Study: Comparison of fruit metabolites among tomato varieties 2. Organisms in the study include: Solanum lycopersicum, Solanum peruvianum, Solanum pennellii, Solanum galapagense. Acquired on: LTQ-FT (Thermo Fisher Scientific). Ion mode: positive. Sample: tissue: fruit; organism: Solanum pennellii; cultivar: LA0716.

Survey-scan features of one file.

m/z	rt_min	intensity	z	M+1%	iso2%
742.543	50.21	9.7e4	-	-	-
391.285	50.21	6.3e4	1	25	-
811.423	50.21	4.2e4	-	-	-
457.281	50.21	1.2e4	-	-	-
540.614	50.24	5.6e4	-	-	-
1140.664	50.27	5.1e4	1	38	-
309.999	50.27	2.4e4	-	-	-
1119.742	50.27	2.0e4	-	-	-
1062.081	50.30	2.1e4	-	-	-
708.389	50.33	1.9e4	-	-	-
1022.635	50.37	7.8e4	1	52	-
332.679	50.37	3.8e4	-	-	-
1023.705	50.37	1.8e4	-	-	-
415.271	50.41	1.2e5	1	24	-
1036.692	50.41	1.2e5	-	-	-
236.185	50.41	8.0e4	-	-	-
485.305	50.41	4.3e4	1	37	-
541.282	50.41	3.0e4	-	-	-
308.002	50.41	2.7e4	-	-	-
969.630	50.41	2.7e4	1	70	-
542.812	50.41	2.2e4	-	-	-
737.504	50.41	2.2e4	-	-	-
1495.757	50.41	1.8e4	-	-	-
285.134	50.41	1.3e4	-	-	-
1111.586	50.41	1.2e4	-	-	-
520.352	50.44	1.3e5	1	21	-
1111.614	50.44	1.0e5	1	58	23
1075.704	50.44	1.8e4	-	-	-
1033.117	50.44	1.7e4	2	127	-
573.379	50.44	1.5e4	-	-	-
1034.619	50.44	1.5e4	-	-	-
773.463	50.48	5.0e4	2	95	-
1024.624	50.48	4.5e4	2	92	-
878.363	50.48	2.7e4	1	47	99
1062.592	50.48	2.3e4	-	-	-
1038.697	50.48	1.7e4	-	-	-
415.264	50.48	1.3e4	-	-	-
1244.871	50.52	3.5e4	1	48	-
1061.590	50.52	1.8e4	-	-	-
1036.647	50.52	1.4e4	-	-	-
1027.581	50.52	1.3e4	-	-	-
485.324	50.52	1.3e4	-	-	-
1064.676	50.55	2.7e4	1	72	-
1019.666	50.55	1.2e4	-	-	-
1037.695	50.59	5.8e4	-	-	-
1064.689	50.59	2.6e4	1	73	-
517.340	50.62	2.1e4	-	-	-
1057.619	50.62	1.8e4	-	-	-
387.239	50.62	1.5e4	-	-	-
562.361	50.65	9.2e4	1	30	-
457.282	50.65	8.7e4	1	31	-
499.320	50.65	3.7e4	-	-	-
583.291	50.65	2.4e4	-	-	-
339.686	50.65	2.1e4	-	-	-
576.376	50.65	1.9e4	-	-	-
1078.696	50.65	1.7e4	-	-	-
249.206	50.65	1.5e4	-	-	-
457.275	50.65	1.3e4	-	-	-
1153.616	50.68	2.1e4	-	-	-
567.317	50.68	1.3e4	-	-	-
266.233	50.71	1.5e4	-	-	-
1069.590	50.71	1.3e4	-	-	-
382.030	50.74	1.9e4	-	-	-
540.948	50.77	5.2e4	-	-	-
1126.622	50.77	3.8e4	-	-	-
377.042	50.81	9.1e4	-	-	-
379.040	50.81	8.2e4	1	10	-
1258.878	50.84	1.5e4	-	-	-
1050.700	50.87	1.3e5	1	52	22
540.614	50.87	6.7e4	-	-	-
1071.628	50.87	4.5e4	1	63	-
534.366	50.87	3.6e4	-	-	-
339.686	50.87	2.6e4	-	-	-
892.374	50.87	1.8e4	-	-	-
1068.585	50.87	1.8e4	2	124	-
760.589	50.87	1.7e4	-	-	-
1064.715	50.90	3.0e4	1	54	-
1055.656	50.90	2.1e4	-	-	-
894.371	50.90	1.8e4	-	-	-
810.921	50.96	1.1e5	1	17	-
378.040	50.96	4.9e4	1	13	-
541.283	50.96	2.2e4	-	-	-
743.545	51.02	6.4e4	-	-	-
583.290	51.05	2.1e4	-	-	-
810.399	51.05	1.5e4	-	-	-
562.350	51.05	1.3e4	-	-	-
540.939	51.05	1.2e4	-	-	-
380.029	51.08	3.0e4	-	-	-
1153.611	51.08	2.9e4	1	66	-
352.322	51.08	2.1e4	-	-	-
742.543	51.11	1.5e5	-	-	-
562.360	51.11	7.2e4	-	-	-
811.422	51.11	5.2e4	-	-	-
381.036	51.11	2.5e4	-	-	-
576.376	51.11	1.7e4	-	-	-
607.267	51.11	1.4e4	-	-	-
714.510	51.14	1.2e5	1	43	8
457.281	51.14	5.6e4	1	23	-
742.525	51.14	1.9e4	-	-	-
387.238	51.14	1.4e4	-	-	-
610.274	51.17	2.8e4	-	-	-
1078.693	51.17	1.9e4	1	46	-
744.547	51.17	1.8e4	-	-	-
714.493	51.17	1.4e4	-	-	-
1124.645	51.17	1.4e4	-	-	-
810.900	51.17	1.3e4	-	-	-
540.604	51.17	1.2e4	-	-	-
1139.616	51.17	1.2e4	-	-	-
378.040	51.39	4.5e4	-	-	-
712.726	51.39	1.6e4	-	-	-
1102.709	51.43	3.5e4	1	37	-
1230.847	51.43	3.1e4	-	-	-
308.001	51.43	2.4e4	-	-	-
1068.586	51.43	2.3e4	2	104	-
416.274	51.43	1.6e4	-	-	-
896.367	51.43	1.5e4	-	-	-
1125.576	51.43	1.5e4	1	90	-
1072.595	51.43	1.4e4	-	-	-
1101.661	51.43	1.2e4	-	-	-
380.035	51.46	1.3e5	1	20	-
660.428	51.46	2.8e4	-	-	-
1125.620	51.50	1.3e5	1	62	19
1055.658	51.50	1.0e5	1	57	16
1064.717	51.50	9.0e4	1	66	23
534.366	51.50	8.1e4	1	29	-
751.513	51.50	6.9e4	1	37	-
499.320	51.50	6.0e4	1	25	-
892.375	51.50	5.6e4	1	44	90
339.686	51.50	4.9e4	2	34	-
1078.732	51.50	3.1e4	-	-	-
794.481	51.50	3.0e4	2	84	-
555.295	51.50	2.6e4	-	-	-
997.655	51.50	2.2e4	-	-	-
1065.681	51.50	1.2e4	-	-	-
415.270	51.54	9.1e4	-	-	-
1033.676	51.54	4.2e4	1	56	-
1050.730	51.54	4.1e4	1	43	-
1258.881	51.54	3.0e4	1	75	-
713.061	51.54	2.8e4	-	-	-
601.408	51.54	2.4e4	-	-	-
1071.594	51.54	2.3e4	-	-	-
1053.153	51.54	2.2e4	2	65	-
587.393	51.54	1.5e4	-	-	-
803.469	51.54	1.4e4	-	-	-
347.673	51.54	1.2e4	-	-	-
1231.850	51.57	2.1e4	-	-	-
534.356	51.57	1.9e4	-	-	-
249.206	51.57	1.8e4	-	-	-
309.998	51.61	2.7e4	-	-	-
236.184	51.72	9.5e4	-	-	-
562.361	51.75	4.8e4	1	24	-
236.185	51.78	8.4e4	-	-	-
779.510	51.78	1.2e4	-	-	-
811.924	51.82	1.3e4	-	-	-
377.042	51.91	9.6e4	-	-	-
777.556	51.94	1.5e4	-	-	-
756.539	51.97	1.2e4	-	-	-
379.039	52.00	1.0e5	-	-	-
527.324	52.00	4.7e4	-	-	-
469.356	52.00	4.0e4	-	-	-
1153.614	52.00	3.1e4	1	60	-
309.998	52.00	2.8e4	-	-	-
615.501	52.00	2.6e4	-	-	-
956.636	52.00	2.5e4	1	64	-
378.047	52.00	1.2e4	-	-	-
378.032	52.04	1.0e5	-	-	-
308.001	52.04	3.6e4	-	-	-
781.561	52.04	1.8e4	-	-	-
1124.646	52.04	1.3e4	-	-	-
1139.660	52.07	7.7e4	1	71	-
534.367	52.07	6.9e4	-	-	-
539.321	52.07	2.1e4	-	-	-
378.043	52.07	2.1e4	-	-	-
1071.594	52.07	1.3e4	-	-	-
378.039	52.11	5.6e4	-	-	-
309.998	52.11	3.5e4	-	-	-
381.037	52.11	3.1e4	-	-	-
607.267	52.11	2.1e4	-	-	-
597.306	52.11	1.8e4	-	-	-
660.472	52.11	1.6e4	-	-	-
1126.579	52.11	1.4e4	-	-	-
651.579	52.11	1.2e4	-	-	-
1083.689	52.11	1.2e4	-	-	-
576.376	52.14	5.4e4	1	26	-
780.559	52.14	3.3e4	-	-	-
382.030	52.14	2.4e4	-	-	-
782.573	52.14	2.0e4	-	-	-
590.393	52.14	1.6e4	-	-	-
1167.629	52.14	1.6e4	-	-	-
712.725	52.18	1.6e4	-	-	-
581.333	52.18	1.5e4	-	-	-
1083.648	52.18	1.5e4	-	-	-
562.362	52.21	3.5e4	-	-	-
779.514	52.24	1.4e4	-	-	-
249.207	52.24	1.3e4	-	-	-
1078.701	52.28	6.0e4	1	58	24
1083.661	52.28	2.0e4	-	-	-
1099.627	52.28	1.5e4	-	-	-
1092.715	52.31	3.0e4	1	52	-
1050.630	52.31	1.4e4	-	-	-
